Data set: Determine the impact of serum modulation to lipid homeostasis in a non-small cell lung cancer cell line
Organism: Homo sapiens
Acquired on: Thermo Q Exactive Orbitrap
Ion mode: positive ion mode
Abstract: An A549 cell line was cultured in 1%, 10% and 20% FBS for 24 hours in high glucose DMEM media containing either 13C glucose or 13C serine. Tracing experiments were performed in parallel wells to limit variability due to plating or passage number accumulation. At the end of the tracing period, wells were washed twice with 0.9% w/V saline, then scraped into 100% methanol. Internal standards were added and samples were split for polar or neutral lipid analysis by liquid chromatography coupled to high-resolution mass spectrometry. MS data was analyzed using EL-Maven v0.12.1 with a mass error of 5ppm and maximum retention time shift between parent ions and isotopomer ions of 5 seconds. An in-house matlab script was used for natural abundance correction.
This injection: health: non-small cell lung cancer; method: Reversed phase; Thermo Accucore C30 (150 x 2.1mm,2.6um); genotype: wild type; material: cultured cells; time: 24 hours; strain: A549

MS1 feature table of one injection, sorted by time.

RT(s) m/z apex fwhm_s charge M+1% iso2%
1023 503.107 2.5e5 20 - - -
1023 802.534 1.6e5 12 1 46 -
1023 729.573 7.2e5 27 - - -
1023 817.584 1.1e5 8 - - -
1024 675.589 4.5e5 6 1 37 -
1024 519.138 2.0e5 23 - - -
1024 805.544 1.4e5 11 - - -
1025 715.581 1.1e6 6 1 36 8
1025 513.536 1.6e5 5 - - -
1025 271.115 1.1e5 253 - - -
1025 692.593 1.4e5 6 - - -
1027 798.277 2.0e5 5 - - -
1028 818.277 1.9e5 9 1 71 54
1028 776.295 1.6e5 6 - - -
1029 768.553 2.8e5 9 - - -
1029 389.111 2.0e5 268 - - -
1029 674.560 1.7e5 10 - - -
1029 887.616 1.4e5 11 - - -
1029 519.513 1.2e5 9 - - -
1029 708.553 2.2e5 11 1 40 -
1029 771.564 2.0e5 11 1 43 -
1029 341.099 1.6e5 177 - - -
1029 677.571 1.3e5 12 - - -
1029 679.577 1.1e5 11 - - -
1030 668.541 1.2e5 10 - - -
1030 672.554 1.1e5 11 - - -
1030 676.567 1.5e5 11 - - -
1030 675.564 1.2e5 13 - - -
1031 1194.816 7.2e5 8 1 90 38
1031 538.555 5.1e5 6 1 33 -
1031 521.529 3.2e5 8 1 40 -
1031 624.417 3.0e5 6 1 39 -
1032 667.537 2.7e5 13 - - -
1032 741.516 2.4e5 6 1 52 -
1032 608.597 2.0e5 9 1 41 -
1032 752.555 1.5e5 9 - - -
1032 753.558 1.4e5 9 1 50 86
1032 738.506 6.0e5 6 1 44 -
1032 607.390 4.4e5 6 1 39 -
1032 722.566 2.4e5 13 - - -
1032 751.550 1.2e5 7 - - -
1032 885.609 1.2e5 15 1 51 -
1032 591.571 1.1e5 6 - - -
1033 732.583 5.3e5 27 - - -
1033 730.576 6.0e5 28 - - -
1034 691.546 5.2e5 17 - - -
1034 734.569 4.9e5 11 1 38 26
1034 688.527 2.0e5 29 - - -
1034 573.521 1.7e5 8 - - -
1034 794.567 3.6e5 17 - - -
1034 848.629 1.2e5 76 - - -
1034 638.607 1.1e5 10 - - -
1035 466.534 4.2e5 7 1 34 -
1035 568.565 2.9e5 8 1 39 -
1036 767.531 6.9e5 8 1 35 -
1036 236.112 3.6e5 281 - - -
1036 786.503 2.4e5 7 1 46 -
1036 551.539 1.4e5 7 - - -
1036 778.570 1.2e5 7 - - -
1037 845.589 1.1e5 5 - - -
1037 696.495 3.7e5 7 1 47 -
1038 493.471 5.2e5 42 - - -
1038 691.573 2.8e5 10 1 42 -
1038 837.215 1.5e5 14 - - -
1038 712.525 1.1e5 12 - - -
1039 740.519 2.0e5 24 - - -
1039 250.086 1.5e5 169 - - -
1040 753.582 3.0e5 21 - - -
1040 714.541 2.4e5 8 - - -
1040 752.579 2.0e5 10 - - -
1040 751.576 1.9e5 18 - - -
1040 761.609 5.9e5 20 1 34 43
1040 769.541 2.0e5 11 - - -
1040 716.557 1.7e5 3 - - -
1040 804.549 1.2e5 9 - - -
1041 755.589 5.2e5 18 - - -
1041 834.217 5.2e5 14 1 78 63
1041 765.582 5.0e5 12 - - -
1041 754.585 4.1e5 11 - - -
1041 752.518 3.9e5 12 - - -
1041 463.130 1.7e5 287 - - -
1041 540.502 1.4e5 6 - - -
1041 757.595 7.8e5 20 1 62 107
1041 766.586 5.2e5 14 - - -
1041 764.579 3.3e5 11 - - -
1041 778.533 2.4e5 6 1 55 -
1041 777.621 2.1e5 8 1 65 -
1041 844.602 2.1e5 8 - - -
1041 785.648 1.8e5 7 - - -
1041 810.532 1.6e5 3 - - -
1041 776.559 1.5e5 15 - - -
1041 417.729 1.5e5 317 - - -
1041 694.556 1.3e5 13 - - -
1041 371.325 1.3e5 20 - - -
1041 501.382 1.2e5 85 - - -
1041 792.574 1.1e5 10 - - -
1042 841.592 3.4e5 6 - - -
1043 793.541 4.3e5 7 1 54 -
1043 831.558 3.8e5 9 1 43 -
1043 783.513 2.9e5 8 1 44 -
1043 1009.825 2.0e5 3 - - -
1043 741.528 1.1e6 7 1 49 -
1043 773.577 1.1e6 14 1 56 38
1043 767.589 9.4e5 13 - - -
1043 770.567 8.6e5 15 1 43 28
1043 768.592 8.4e5 13 - - -
1043 797.578 5.8e5 15 1 36 -
1043 776.577 5.3e5 6 1 56 -
1043 843.599 3.8e5 9 - - -
1043 747.626 3.5e5 5 - - -
1043 735.677 3.4e5 5 - - -
1043 845.605 3.3e5 5 1 39 -
1043 751.642 2.6e5 7 - - -
1043 559.423 2.1e5 15 - - -
1043 783.643 2.0e5 9 - - -
1043 1076.835 2.0e5 2 1 89 -
1043 941.670 2.0e5 7 - - -
1043 787.624 1.9e5 13 - - -
1043 266.159 1.9e5 399 - - -
1043 1083.860 1.6e5 3 - - -
1043 415.127 1.6e5 204 - - -
1043 732.074 1.5e5 5 - - -
1043 338.180 1.5e5 371 - - -
1043 712.337 1.2e5 84 - - -
1043 399.250 1.1e5 37 - - -
1044 731.579 9.7e5 28 - - -
1044 743.614 2.8e5 6 1 52 98
1044 693.552 2.4e5 19 - - -
1044 749.635 2.4e5 6 - - -
1044 842.595 2.1e5 10 - - -
1044 795.572 2.1e5 16 - - -
1044 753.541 1.9e5 6 - - -
1044 781.634 1.8e5 7 1 66 -
1044 803.638 1.6e5 15 - - -
1044 338.144 1.4e5 43 - - -
1044 783.610 1.2e5 3 - - -
1044 828.549 5.6e5 9 1 50 21
1044 726.055 3.6e5 6 - - -
1044 685.563 2.5e5 7 - - -
1044 839.585 2.2e5 7 1 65 -
1044 753.647 2.0e5 4 - - -
1044 692.548 1.8e5 18 - - -
1044 338.216 1.7e5 18 - - -
1044 752.556 1.6e5 6 - - -
1044 367.267 1.2e5 3 - - -
1045 732.667 7.4e5 8 - - -
1045 840.609 2.9e5 10 - - -
1045 715.065 2.7e5 6 - - -
1045 813.590 1.0e6 8 - - -
1045 857.574 4.3e5 10 1 48 -
1045 1077.339 3.0e5 5 - - -
1045 774.250 2.5e5 10 - - -
1045 785.616 1.9e5 13 - - -
1045 752.644 1.7e5 4 - - -
1045 281.050 1.5e5 69 - - -
1046 746.578 4.3e5 3 - - -
1046 755.529 2.5e5 11 - - -
1046 787.525 1.5e5 7 - - -
1047 751.595 1.0e6 6 1 56 103
1047 740.557 1.0e6 6 - - -
1047 744.491 3.0e5 7 - - -
1047 753.522 2.4e5 12 - - -
1047 501.381 1.6e5 3 - - -
1047 759.621 1.4e5 3 - - -
1047 755.608 1.0e6 5 1 30 52
1047 846.629 8.2e5 9 - - -
1047 750.591 5.8e5 6 - - -
1047 748.584 5.3e5 5 - - -
1047 852.649 4.0e5 11 - - -
1047 854.563 3.4e5 9 - - -
1047 525.272 1.8e5 21 - - -
1048 738.551 9.3e5 6 - - -
1048 739.554 7.8e5 5 - - -
1048 731.526 6.7e5 6 - - -
1048 853.652 3.9e5 10 - - -
1048 842.615 2.8e5 11 - - -
1048 544.455 2.7e5 14 - - -
1048 775.249 1.7e5 9 - - -
1048 594.159 1.3e5 16 - - -
1048 769.543 1.3e5 5 - - -
1048 845.626 9.4e5 10 - - -
1048 843.619 6.8e5 9 1 82 -
1048 841.613 3.2e5 11 - - -
1048 861.608 2.4e5 27 - - -
1048 858.598 2.4e5 19 - - -
1048 261.087 2.0e5 12 - - -
1048 612.162 1.8e5 16 - - -
1048 454.336 1.8e5 42 - - -
1048 784.613 1.3e5 6 - - -
1049 851.646 1.1e6 10 - - -
1049 765.558 8.3e5 6 - - -
1049 568.533 8.2e5 6 1 40 -
1049 676.525 2.4e5 11 - - -
1049 232.075 1.9e5 158 - - -
1049 762.528 1.9e5 6 - - -
1049 419.314 1.2e5 3 - - -
1049 855.566 1.8e5 9 - - -
1049 1072.304 1.3e5 5 - - -
1050 596.166 2.1e5 7 - - -
1051 417.227 4.4e5 345 - - -
